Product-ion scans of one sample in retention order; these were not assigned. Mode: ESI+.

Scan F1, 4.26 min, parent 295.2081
(84.0716 24)
(125.1037 26)
(142.1229 18)
(151.0773 24)
(160.1353 66)
(161.1504 19)
(162.1396 19)
(172.1041 19)
(175.1456 21)
(194.2148 21)
(229.8313 26)
(245.0442 27)
(256.2399 25)
(257.2466 61)
(264.0905 21)
(279.1621 19)
(293.1786 24)
(293.2447 100)

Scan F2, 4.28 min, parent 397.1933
(91.0546 98)
(133.0975 94)
(153.0871 91)
(176.0422 85)
(205.1266 87)
(225.8575 100)
(240.1010 83)
(245.1080 72)
(267.0220 78)
(278.2021 81)
(307.0179 70)
(337.1656 87)
(344.0700 80)
(344.2657 74)
(377.2734 93)
(380.9997 98)
(381.1201 78)
(395.2513 81)

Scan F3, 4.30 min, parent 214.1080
(125.1393 13)
(136.0893 96)
(143.0424 44)
(149.0055 100)
(153.1215 96)
(155.1225 100)
(195.1088 67)
(202.9492 82)

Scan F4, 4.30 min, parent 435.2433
(103.0538 98)
(136.0730 72)
(153.0587 69)
(208.0783 81)
(209.0784 100)
(249.1544 69)
(263.0858 84)
(281.1305 96)
(291.1985 83)
(321.1445 66)
(345.1190 91)
(348.1088 79)
(377.0017 72)
(377.2297 67)
(386.1675 72)
(389.1412 71)
(418.1537 66)
(433.2489 100)

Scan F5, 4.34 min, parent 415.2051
(78.0374 57)
(103.0559 57)
(151.1092 56)
(152.0524 56)
(171.1045 55)
(174.0257 62)
(245.1378 92)
(303.1218 54)
(307.1156 64)
(311.1988 55)
(338.1714 56)
(342.1019 55)
(375.8669 53)
(381.2563 64)
(386.1208 64)
(395.2534 60)
(397.2236 100)
(403.6613 57)

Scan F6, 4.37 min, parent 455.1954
(123.0446 83)
(154.0710 51)
(201.0995 51)
(228.1391 64)
(295.1099 66)
(307.0980 49)
(355.2325 59)
(357.0914 60)
(365.1116 54)
(367.1106 70)
(389.1923 69)
(394.9173 50)
(401.1740 49)
(441.2767 64)
(452.2459 50)
(453.2086 53)
(453.2859 100)
(453.3341 53)

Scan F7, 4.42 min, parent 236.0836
(91.0602 53)
(98.9919 64)
(137.0286 49)
(144.9909 53)
(146.9912 67)
(151.0013 56)
(151.1065 53)
(177.0877 53)
(188.0306 56)
(190.0525 63)
(192.0410 64)
(205.9936 59)
(206.9687 64)
(209.0523 67)
(211.0624 100)
(216.1928 76)
(217.1155 54)
(234.2323 64)

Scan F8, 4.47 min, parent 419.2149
(107.0818 78)
(123.0820 71)
(163.0731 66)
(180.0833 66)
(190.1046 59)
(216.0787 79)
(235.0949 65)
(264.0869 60)
(266.1346 99)
(267.1614 68)
(285.1617 74)
(321.0906 63)
(385.1106 71)
(385.2017 62)
(399.9788 84)
(401.2585 100)
(416.2279 65)
(417.2403 91)

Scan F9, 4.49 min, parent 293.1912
(102.0904 33)
(103.0982 32)
(117.0752 43)
(118.9060 32)
(121.0660 45)
(144.0795 31)
(151.0699 39)
(160.1355 100)
(161.1412 46)
(191.1130 37)
(210.1615 41)
(236.1428 33)
(253.0662 35)
(255.1452 34)
(261.2169 36)
(273.2253 63)
(275.1997 33)
(291.1996 43)

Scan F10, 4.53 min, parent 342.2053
(124.0864 38)
(125.0992 58)
(171.1029 100)
(172.1056 69)
(181.0461 38)
(182.1155 48)
(189.1163 38)
(200.1319 76)
(210.1068 36)
(228.1243 59)
(249.1865 58)
(250.1894 44)
(268.1891 52)
(289.1793 43)
(290.1442 40)
(305.1761 44)
(306.2268 38)
(324.2176 44)

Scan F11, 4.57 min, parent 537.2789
(160.9585 64)
(207.0692 68)
(215.1440 66)
(298.1396 61)
(309.1585 73)
(328.2262 61)
(333.1983 100)
(353.0008 64)
(377.0018 72)
(391.2325 61)
(394.2098 70)
(403.2175 78)
(443.0468 77)
(481.2478 78)
(510.7029 66)
(534.3320 76)
(535.3293 95)
(535.7266 64)

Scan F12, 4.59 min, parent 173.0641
(118.9842 73)
(157.1216 93)
(158.9828 93)
(167.0256 100)

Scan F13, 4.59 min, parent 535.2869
(102.0724 71)
(144.0891 71)
(285.0848 67)
(320.6776 92)
(359.2155 70)
(401.8161 67)
(402.1513 73)
(408.2478 77)
(421.2399 68)
(423.2190 79)
(477.2452 80)
(483.1494 71)
(491.8003 80)
(497.1678 65)
(508.8517 77)
(532.2915 80)
(532.7507 70)
(533.2744 100)

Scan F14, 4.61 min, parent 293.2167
(142.1256 29)
(145.1900 33)
(160.1370 100)
(183.1084 28)
(206.0368 35)
(218.0404 35)
(220.0283 32)
(222.1527 33)
(236.0513 46)
(239.1216 30)
(258.0845 27)
(263.1924 31)
(274.2271 40)
(274.9459 30)
(277.1909 31)
(278.2188 26)
(291.0867 25)
(291.2247 34)

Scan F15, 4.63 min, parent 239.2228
(111.0029 54)
(128.0253 100)
(130.9963 75)
(137.1337 88)
(138.1002 23)
(164.0814 40)
(192.9416 75)
(193.1655 33)
(197.1574 86)
(199.0704 58)
(200.2034 25)
(203.1565 23)
(205.1952 84)

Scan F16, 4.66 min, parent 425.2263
(95.0858 58)
(165.0796 47)
(181.1348 41)
(189.0585 77)
(240.2340 61)
(261.0760 72)
(265.1430 64)
(276.0527 67)
(312.1477 66)
(317.1316 70)
(325.2627 80)
(341.2232 62)
(365.2708 62)
(367.1951 50)
(377.2922 67)
(407.2760 84)
(423.2354 64)
(423.2974 100)

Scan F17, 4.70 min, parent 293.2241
(102.0920 29)
(139.0794 29)
(140.1092 34)
(142.1241 26)
(160.1355 100)
(171.1061 31)
(173.1267 31)
(177.0896 32)
(184.8576 35)
(226.9658 34)
(251.1281 30)
(251.9297 31)
(262.1285 31)
(273.2238 32)
(273.9177 36)
(274.2133 26)
(278.2236 30)
(291.2262 37)

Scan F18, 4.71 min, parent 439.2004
(121.0991 65)
(163.0432 62)
(179.0359 67)
(199.9840 74)
(251.1264 70)
(293.1719 62)
(307.0707 64)
(331.2149 62)
(348.1540 70)
(351.1046 62)
(352.1755 100)
(376.8595 61)
(382.9449 76)
(390.7216 83)
(392.0956 79)
(404.1977 73)
(417.2679 61)
(437.2161 76)

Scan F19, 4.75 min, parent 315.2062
(139.0725 74)
(151.0728 100)
(153.0900 74)
(193.0331 71)
(211.9691 55)
(234.1054 82)
(235.9785 73)
(253.0367 89)
(253.1729 58)
(261.1632 63)
(265.2147 55)
(269.1830 56)
(272.1326 98)
(276.0530 58)
(278.2129 63)
(293.1518 53)
(295.2236 63)
(313.2173 69)

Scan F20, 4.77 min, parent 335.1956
(136.0084 53)
(151.0972 60)
(161.0346 78)
(173.1242 82)
(202.0776 85)
(213.0946 77)
(224.1061 77)
(233.0742 63)
(246.0832 77)
(276.8304 58)
(277.8445 67)
(279.1662 72)
(283.1736 55)
(283.8303 60)
(332.9521 80)
(333.1448 60)
(333.2034 100)
(333.2790 57)

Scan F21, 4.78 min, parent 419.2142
(99.9966 76)
(107.0493 75)
(137.1316 71)
(146.9266 71)
(157.1045 59)
(189.1216 67)
(201.0972 55)
(234.1022 69)
(254.8822 60)
(275.1642 63)
(301.0162 60)
(348.3808 77)
(388.2360 67)
(392.9948 55)
(399.2313 100)
(400.2550 59)
(403.2823 60)
(404.2100 57)

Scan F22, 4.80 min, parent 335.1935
(122.0382 86)
(143.0856 59)
(182.8395 80)
(186.0555 79)
(197.0765 77)
(199.1323 59)
(244.9980 39)
(259.0064 91)
(273.1674 75)
(277.2145 59)
(278.1363 93)
(295.1994 91)
(299.1925 46)
(330.2235 66)
(330.9543 59)
(333.1227 46)
(333.1920 62)
(335.1901 100)

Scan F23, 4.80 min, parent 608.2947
(266.1680 54)
(278.2226 54)
(305.1733 54)
(330.0138 55)
(331.1571 56)
(349.0904 62)
(454.3950 54)
(494.7668 65)
(520.6588 56)
(525.1956 100)
(588.3331 54)
(591.3537 66)
(592.6368 54)
(593.2958 54)
(597.6904 56)
(605.3318 69)
(606.3763 65)
(606.4121 81)

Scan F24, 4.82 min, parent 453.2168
(154.0442 41)
(165.1871 38)
(189.1599 44)
(288.1544 32)
(290.1272 43)
(303.1847 42)
(309.2016 38)
(323.2276 42)
(382.9880 42)
(387.2406 42)
(390.7375 50)
(390.9696 33)
(395.2029 37)
(398.1993 46)
(429.3828 51)
(447.4187 36)
(451.2290 100)
(451.2725 60)

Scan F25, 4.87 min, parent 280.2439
(110.0616 92)
(121.1036 79)
(129.0541 87)
(131.1695 60)
(149.1346 67)
(158.1237 44)
(176.1139 100)
(201.0887 58)
(221.0423 71)
(223.8201 12)
(236.0058 67)
(237.0494 38)
(241.9922 65)
(245.2223 67)
(250.2460 63)
(274.8902 37)
(278.1662 63)

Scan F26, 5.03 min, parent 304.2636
(88.8956 34)
(121.1036 35)
(135.1164 29)
(153.8763 25)
(165.0286 26)
(171.1062 24)
(190.1053 34)
(205.0786 25)
(216.7879 27)
(249.0796 27)
(251.2639 36)
(256.2564 26)
(268.2690 100)
(269.2612 28)
(286.2730 41)
(287.2735 41)
(289.2432 28)
(302.2672 29)

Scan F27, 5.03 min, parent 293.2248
(93.0690 10)
(102.0968 11)
(103.0056 11)
(121.1058 13)
(123.8873 11)
(124.9705 9)
(142.1208 9)
(160.1344 100)
(161.1423 17)
(195.0787 8)
(215.1503 11)
(217.1602 15)
(221.1577 13)
(235.1263 9)
(251.1314 10)
(273.2184 33)
(274.2374 10)
(291.1041 9)

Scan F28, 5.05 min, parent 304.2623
(103.0439 65)
(104.0787 64)
(114.9623 57)
(132.9945 42)
(166.0322 43)
(212.2617 60)
(214.9198 40)
(223.0914 47)
(237.1046 48)
(238.2489 47)
(244.9918 49)
(245.2005 53)
(256.2628 45)
(263.0057 47)
(268.2680 43)
(285.2769 48)
(286.2725 100)
(287.2802 51)

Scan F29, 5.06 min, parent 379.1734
(122.0272 88)
(125.0973 90)
(128.1177 88)
(151.0776 82)
(171.1400 100)
(172.1385 80)
(177.1188 77)
(185.0174 100)
(199.1042 88)
(239.0974 84)
(267.1559 84)
(297.1755 92)
(340.1289 92)
(359.2238 86)
(376.1895 92)
(376.3576 92)
(376.7052 86)
(377.2222 84)

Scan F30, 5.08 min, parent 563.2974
(128.1109 65)
(171.1400 77)
(191.1492 73)
(226.9989 72)
(236.9606 87)
(288.9149 70)
(296.1266 65)
(373.2333 70)
(373.8910 67)
(385.2265 72)
(404.2578 77)
(423.7235 100)
(464.2636 67)
(477.2375 83)
(489.2758 67)
(517.5938 68)
(529.2759 93)
(561.2839 65)

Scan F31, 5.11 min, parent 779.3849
(164.8651 68)
(233.1260 85)
(239.1683 52)
(243.8782 52)
(293.2097 50)
(345.1385 51)
(417.9760 52)
(418.1713 51)
(437.1951 52)
(449.2012 59)
(549.3176 51)
(565.2894 54)
(609.3010 52)
(635.3115 100)
(648.7842 69)
(704.1202 51)
(707.2126 68)
(719.5005 52)

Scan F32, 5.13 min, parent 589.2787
(88.0590 34)
(107.0555 44)
(135.0841 37)
(153.0974 62)
(227.1286 50)
(229.1266 34)
(248.0789 46)
(261.1342 32)
(333.1786 33)
(383.2087 73)
(397.2243 47)
(401.2203 100)
(402.2337 39)
(535.3135 37)
(536.2802 51)
(553.3069 67)
(571.3084 45)
(587.3666 37)

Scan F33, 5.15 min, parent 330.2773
(107.0596 12)
(127.1084 12)
(127.8881 11)
(135.1118 10)
(168.0692 12)
(181.1430 12)
(191.0613 11)
(238.1200 13)
(264.2740 20)
(272.1260 12)
(277.2482 11)
(279.0133 11)
(283.0631 12)
(283.1803 16)
(294.2817 100)
(295.2852 11)
(296.2721 11)
(312.2881 19)

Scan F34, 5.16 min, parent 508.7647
(135.0054 46)
(171.1418 100)
(203.1114 44)
(207.7890 59)
(230.0130 43)
(276.9728 41)
(295.0150 45)
(316.7848 48)
(324.2661 41)
(333.1992 45)
(334.1806 43)
(377.6754 54)
(380.1389 45)
(386.9080 43)
(451.3208 48)
(459.7343 44)
(500.2843 50)
(500.7874 50)

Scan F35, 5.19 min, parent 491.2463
(153.1343 77)
(171.1359 100)
(232.1426 80)
(260.1994 72)
(269.0165 75)
(271.1324 63)
(359.0280 65)
(375.1544 68)
(419.1649 69)
(433.0898 66)
(439.1738 86)
(453.3313 66)
(469.0011 73)
(480.2683 69)
(485.2658 76)
(488.2914 69)
(488.8098 72)
(489.3187 90)

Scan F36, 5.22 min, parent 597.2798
(88.9594 27)
(167.1084 31)
(179.0947 32)
(217.1310 33)
(227.1310 37)
(240.1109 27)
(407.2444 30)
(413.2296 51)
(428.2292 32)
(465.2421 33)
(469.1993 27)
(495.2498 33)
(501.2552 31)
(510.9246 30)
(543.1135 30)
(577.3467 32)
(587.4169 28)
(595.3510 100)

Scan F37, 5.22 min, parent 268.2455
(95.0878 63)
(207.1270 68)
(209.1912 100)
(221.1667 72)
(251.1978 65)
(266.1260 48)

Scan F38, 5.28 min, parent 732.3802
(177.0555 72)
(183.1277 52)
(199.1747 63)
(241.9678 69)
(301.1477 49)
(356.7017 51)
(367.1729 58)
(375.2008 65)
(393.3057 94)
(437.1925 100)
(527.2048 58)
(533.7864 51)
(547.3375 50)
(588.2374 52)
(613.2372 56)
(686.0369 71)
(714.3593 52)
(730.4416 85)

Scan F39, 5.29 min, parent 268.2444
(88.8750 71)
(111.1142 76)
(133.0244 69)
(160.0514 76)
(190.9734 20)
(211.2108 75)
(213.1180 100)
(226.1335 81)
(233.1869 68)
(233.2233 71)
(249.2118 71)
(253.1761 81)
(255.1398 78)

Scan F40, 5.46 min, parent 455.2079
(129.0653 75)
(156.0808 71)
(161.0950 64)
(173.0899 79)
(203.9827 68)
(218.1052 87)
(237.1411 75)
(278.9597 70)
(295.9860 61)
(317.1669 100)
(319.9692 64)
(342.0580 54)
(374.2177 66)
(397.2107 95)
(408.2523 66)
(428.7558 75)
(437.3233 61)
(453.1610 66)

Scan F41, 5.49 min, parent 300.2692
(149.0932 7)
(149.1418 8)
(211.2105 9)
(212.2007 9)
(247.2317 7)
(252.2668 27)
(253.2743 6)
(255.9121 9)
(257.2482 13)
(258.2511 8)
(264.2712 7)
(265.2694 7)
(281.9391 7)
(282.1329 7)
(282.2804 100)
(283.2850 43)
(285.2835 7)
(295.7397 7)

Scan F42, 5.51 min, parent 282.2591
(80.8824 60)
(103.0783 46)
(109.1034 52)
(120.9744 51)
(135.1279 37)
(140.0409 91)
(151.1485 53)
(169.1595 53)
(172.0784 44)
(178.0150 33)
(190.8797 67)
(209.1508 40)
(223.8915 47)
(252.2748 100)
(254.2915 48)
(264.2758 70)
(265.0103 33)
(265.2533 40)

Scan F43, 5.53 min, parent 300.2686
(109.1055 6)
(121.1014 8)
(122.8817 5)
(213.9932 6)
(221.2199 5)
(239.0790 7)
(241.0090 5)
(247.2458 5)
(252.2697 20)
(253.2773 5)
(257.2493 10)
(264.2643 6)
(279.0100 6)
(281.8781 6)
(282.1766 6)
(282.2807 100)
(283.2848 25)
(283.3301 5)

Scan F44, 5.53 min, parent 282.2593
(179.0015 50)
(181.1671 76)
(195.1788 51)
(221.0246 67)
(223.1241 49)
(223.8410 8)
(233.9774 54)
(251.1504 55)
(252.2702 100)
(262.0933 44)
(264.2757 49)
(265.1368 58)
(265.2534 49)
(267.1950 31)
(272.1523 78)

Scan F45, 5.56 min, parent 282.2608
(120.0788 67)
(128.1109 67)
(131.0009 64)
(135.1187 75)
(153.1219 35)
(155.1799 76)
(165.1641 58)
(171.1010 71)
(191.1796 80)
(192.0279 11)
(229.1145 100)
(243.2321 56)
(263.2510 84)
(264.2464 60)
(280.1512 85)

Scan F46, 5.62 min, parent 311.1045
(135.0474 9)
(142.9400 100)
(144.9360 9)
(211.1727 10)
(213.9695 11)
(222.0935 10)
(222.9781 12)
(239.2355 11)
(248.9819 13)
(249.1829 8)
(255.1741 18)
(271.2891 12)
(287.0641 9)
(287.1112 11)
(290.8899 9)
(293.2176 10)
(309.1340 18)
(309.2000 16)

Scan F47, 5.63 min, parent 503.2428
(123.1176 66)
(189.0502 79)
(231.1397 56)
(264.0875 66)
(297.2231 53)
(321.1448 59)
(333.1695 51)
(387.2675 74)
(427.2571 51)
(431.1323 56)
(446.1226 60)
(459.2600 55)
(459.2899 51)
(483.7711 56)
(491.6021 55)
(492.2685 100)
(500.2943 75)
(501.4190 73)

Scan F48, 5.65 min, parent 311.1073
(142.1823 100)
(142.9402 98)
(151.1582 70)
(160.1316 68)
(185.1363 68)
(207.1381 54)
(235.2114 80)
(251.1595 86)
(254.1073 82)
(277.2208 66)
(290.2014 54)
(293.2160 59)
(295.2401 100)
(309.1382 73)
(309.1732 45)

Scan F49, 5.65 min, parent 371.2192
(127.1082 63)
(141.0670 100)
(159.1210 81)
(197.1182 82)
(209.0498 77)
(255.2321 77)
(255.9982 70)
(268.2724 70)
(269.2608 84)
(301.2229 68)
(301.6721 88)
(311.1340 86)
(341.1201 81)
(343.9891 95)
(356.2237 81)
(357.7953 98)
(366.6841 77)
(369.2915 81)

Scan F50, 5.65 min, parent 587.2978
(123.0823 71)
(160.1744 68)
(165.1613 71)
(188.9709 65)
(273.1803 66)
(397.2146 77)
(453.9068 66)
(481.2796 82)
(531.3237 81)
(551.3659 81)
(564.6450 94)
(567.3340 66)
(569.3100 81)
(584.6603 100)
(585.3052 84)
(585.3543 74)
(585.6134 76)
(585.7964 69)

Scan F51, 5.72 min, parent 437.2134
(195.0116 41)
(199.1677 100)
(209.1216 36)
(219.1230 44)
(249.0917 41)
(255.2058 35)
(280.2572 47)
(303.1230 51)
(342.2602 35)
(351.1861 38)
(373.1442 37)
(391.1538 37)
(396.1547 36)
(405.2380 41)
(420.3257 35)
(426.2538 50)
(434.2324 48)
(435.2258 42)

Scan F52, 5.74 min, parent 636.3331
(135.0052 47)
(227.2043 90)
(287.1483 49)
(310.2308 44)
(537.9354 59)
(579.3315 48)
(588.0236 45)
(604.8527 44)
(609.5453 55)
(615.7020 49)
(626.9068 63)
(633.2892 54)
(633.3668 100)
(633.3966 73)
(633.8402 43)
(633.8954 43)
(634.1071 66)
(634.3862 60)

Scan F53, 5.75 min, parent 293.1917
(80.9092 12)
(128.0274 13)
(140.1055 29)
(142.0779 22)
(151.1190 12)
(160.1355 100)
(161.1377 23)
(165.0897 6)
(171.1007 16)
(199.1292 14)
(203.0231 15)
(232.1725 22)
(249.1515 15)
(273.2164 26)
(275.2034 11)
(277.2009 17)
(277.8739 17)
(290.1403 13)

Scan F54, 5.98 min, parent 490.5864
(166.1673 73)
(206.1018 87)
(227.2013 75)
(232.1383 70)
(233.1095 82)
(253.0385 80)
(294.1425 82)
(323.0221 100)
(351.0434 82)
(365.1639 75)
(405.2007 78)
(419.4151 73)
(424.1475 87)
(427.2103 82)
(445.1254 75)
(452.1643 73)
(457.3030 73)
(488.2753 82)

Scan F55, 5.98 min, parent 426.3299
(261.1810 42)
(285.1478 49)
(297.2049 51)
(307.2611 41)
(328.9863 62)
(333.9206 54)
(338.0312 62)
(343.1977 66)
(353.1942 45)
(357.1492 100)
(358.1341 59)
(364.4418 35)
(369.0911 57)
(370.0283 36)
(407.2737 34)
(409.2806 41)
(410.1646 58)
(424.3402 46)

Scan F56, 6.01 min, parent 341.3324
(138.9709 29)
(206.1304 17)
(214.0736 37)
(236.0261 44)
(239.1393 49)
(240.2330 40)
(251.0735 44)
(258.2564 46)
(282.2721 37)
(296.2975 96)
(297.3033 100)
(322.3216 46)
(324.1354 29)
(336.8177 13)
(339.1738 17)
(339.2214 55)
(339.2507 46)
(339.3424 42)

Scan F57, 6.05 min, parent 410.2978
(81.9612 86)
(130.9685 65)
(132.1058 77)
(133.1178 68)
(162.1037 77)
(224.1408 95)
(264.8763 60)
(293.1673 75)
(300.0799 100)
(311.2190 60)
(323.2190 65)
(340.2265 60)
(341.2440 58)
(370.1510 58)
(371.1619 78)
(382.2467 69)
(400.6513 62)
(402.7012 92)

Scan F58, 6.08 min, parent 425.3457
(217.1416 29)
(253.1589 28)
(263.2014 25)
(284.9665 28)
(288.9197 25)
(293.0481 32)
(307.2647 27)
(322.3115 100)
(323.3158 59)
(324.3147 26)
(332.9433 23)
(335.3368 28)
(341.1153 23)
(365.1351 32)
(371.1892 30)
(392.6971 27)
(418.7838 25)
(423.3035 34)

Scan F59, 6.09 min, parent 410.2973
(132.1021 32)
(201.1695 53)
(211.9071 38)
(216.0433 47)
(218.1602 38)
(235.0793 31)
(241.1931 30)
(242.1644 40)
(275.1727 38)
(277.7932 34)
(279.1215 37)
(323.2188 29)
(340.9754 33)
(341.2327 33)
(349.1779 38)
(350.2943 37)
(371.1595 100)
(387.7204 41)

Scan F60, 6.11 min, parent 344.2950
(105.0406 49)
(106.0853 55)
(134.0953 52)
(160.1285 37)
(163.0768 100)
(211.0332 45)
(241.0015 45)
(243.1440 40)
(253.0859 36)
(256.1564 63)
(276.0878 31)
(276.2234 48)
(283.1854 50)
(283.2593 49)
(297.3043 58)
(301.1734 36)
(327.2021 46)
(342.3380 44)

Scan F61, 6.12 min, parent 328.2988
(101.0294 28)
(110.8432 29)
(116.0631 27)
(120.0629 38)
(137.1448 31)
(168.9879 34)
(224.9189 31)
(267.2650 29)
(268.2811 44)
(269.2468 29)
(283.1587 29)
(284.2077 29)
(285.2789 57)
(308.2595 28)
(310.1035 38)
(310.3120 100)
(311.3150 94)
(318.0735 31)

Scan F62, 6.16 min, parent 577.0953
(107.0856 44)
(149.0286 100)
(191.1068 42)
(193.0511 50)
(193.1257 43)
(225.0588 41)
(289.1466 48)
(336.1784 44)
(342.0647 54)
(383.9402 50)
(487.1535 51)
(511.8210 44)
(572.2188 44)
(573.3284 52)
(573.6668 42)
(574.1769 70)
(574.3979 41)
(575.3536 78)

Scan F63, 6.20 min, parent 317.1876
(144.1147 40)
(170.0627 40)
(177.7855 4)
(230.0988 35)
(249.9076 26)
(258.8605 23)
(264.2315 24)
(266.1142 31)
(275.0368 38)
(284.1132 12)
(301.1693 21)
(315.1552 31)
(315.2242 100)
(315.2612 33)

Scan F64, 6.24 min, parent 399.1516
(109.1087 16)
(118.0887 11)
(137.1327 10)
(170.0858 10)
(237.0750 11)
(249.0680 11)
(261.7399 11)
(269.2425 12)
(278.0908 11)
(283.2617 100)
(284.1731 11)
(296.2846 10)
(296.3062 12)
(297.3067 13)
(332.9601 12)
(353.0545 15)
(366.2433 14)
(382.4708 11)

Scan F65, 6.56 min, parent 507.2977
(127.0381 69)
(144.0408 55)
(155.0748 75)
(177.1230 62)
(318.7869 55)
(339.6646 62)
(352.2146 75)
(421.2197 84)
(426.1411 53)
(434.0688 53)
(435.2419 56)
(449.2699 56)
(456.2265 56)
(467.8135 99)
(476.0138 53)
(493.3396 57)
(502.1922 100)
(505.3139 78)

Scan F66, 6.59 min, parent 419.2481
(174.0986 80)
(185.1788 93)
(234.1892 78)
(283.2576 82)
(284.2613 83)
(284.2848 78)
(294.1491 94)
(297.9565 83)
(298.2760 76)
(307.3517 83)
(335.9416 82)
(354.7477 91)
(367.0789 87)
(393.7424 100)
(416.3717 89)
(416.7376 83)
(417.1440 78)
(417.3750 85)

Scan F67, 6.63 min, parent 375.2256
(105.0711 96)
(112.8803 100)
(144.9066 69)
(170.0189 70)
(188.0111 96)
(199.9745 65)
(205.0859 80)
(221.1357 59)
(272.8272 72)
(284.2645 72)
(287.2010 70)
(290.9836 74)
(303.1691 80)
(311.1448 87)
(337.1023 69)
(371.2808 72)
(372.3436 76)
(373.3619 61)

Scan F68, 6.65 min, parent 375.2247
(106.0892 78)
(169.1998 72)
(217.1031 49)
(221.1444 58)
(234.8838 55)
(249.9927 55)
(255.2142 57)
(263.0460 46)
(303.0823 67)
(304.9559 68)
(312.3005 46)
(313.1275 41)
(313.1944 65)
(316.9278 52)
(372.3414 55)
(373.2117 54)
(373.2809 54)
(373.3502 100)

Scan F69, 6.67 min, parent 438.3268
(106.9621 76)
(132.1034 84)
(197.1284 75)
(235.2804 71)
(239.1666 82)
(279.1344 71)
(279.2341 78)
(285.7795 78)
(302.9402 89)
(307.3723 82)
(338.2101 100)
(349.1217 98)
(351.0056 76)
(383.2231 87)
(386.7331 95)
(401.1525 73)
(421.3279 96)
(423.0084 73)

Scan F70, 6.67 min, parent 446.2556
(184.9512 73)
(275.1195 80)
(275.1624 65)
(309.2766 75)
(310.3133 63)
(324.2934 65)
(351.1945 93)
(359.4365 100)
(385.1772 68)
(403.8233 77)
(425.2254 85)
(429.2852 65)
(431.9900 78)
(438.2578 87)
(440.3181 97)
(443.2208 77)
(443.8117 78)
(444.3092 72)

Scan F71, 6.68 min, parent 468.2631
(142.9490 36)
(171.1207 44)
(206.1244 37)
(283.2286 41)
(318.1370 37)
(326.7878 40)
(340.7325 58)
(378.2260 47)
(385.1729 49)
(424.7003 38)
(451.3347 55)
(454.3412 36)
(457.7985 42)
(458.3072 46)
(465.3127 100)
(465.3466 41)
(466.3339 54)
(466.5292 69)

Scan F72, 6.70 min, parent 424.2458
(109.1027 84)
(164.1137 70)
(193.2419 64)
(314.3788 68)
(316.7118 100)
(324.3300 95)
(325.3290 70)
(329.1411 98)
(361.9156 79)
(383.1872 79)
(385.1760 86)
(386.1855 77)
(395.1411 80)
(421.2667 91)
(421.3501 71)
(421.3893 66)
(422.2580 100)
(422.2925 93)

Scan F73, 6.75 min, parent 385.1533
(102.1183 75)
(109.1048 69)
(145.9673 78)
(199.1367 47)
(201.0536 61)
(242.9824 75)
(270.2728 56)
(273.2053 52)
(283.2823 48)
(294.0364 62)
(297.2784 78)
(298.0972 58)
(315.2758 47)
(342.2178 100)
(343.2198 67)
(360.1992 81)
(374.1313 56)
(383.3207 75)

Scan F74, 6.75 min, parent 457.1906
(115.0384 77)
(179.0003 44)
(188.0220 52)
(195.1026 57)
(233.1123 66)
(247.0754 72)
(259.0017 66)
(303.0132 69)
(358.2267 82)
(362.2225 56)
(364.2211 52)
(377.2747 84)
(377.3360 62)
(423.3279 77)
(427.0824 100)
(431.1634 54)
(455.2623 59)
(455.3473 36)

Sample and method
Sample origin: Homo sapiens
Acquired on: maXis
Preparation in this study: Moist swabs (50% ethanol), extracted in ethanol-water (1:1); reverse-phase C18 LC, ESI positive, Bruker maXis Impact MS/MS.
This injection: material: skin swab; extract: ethanol-water (1:1); method: electrospray ionization (positive), C18 reverse phase, maXis Impact; clinical group: healthy
Dataset: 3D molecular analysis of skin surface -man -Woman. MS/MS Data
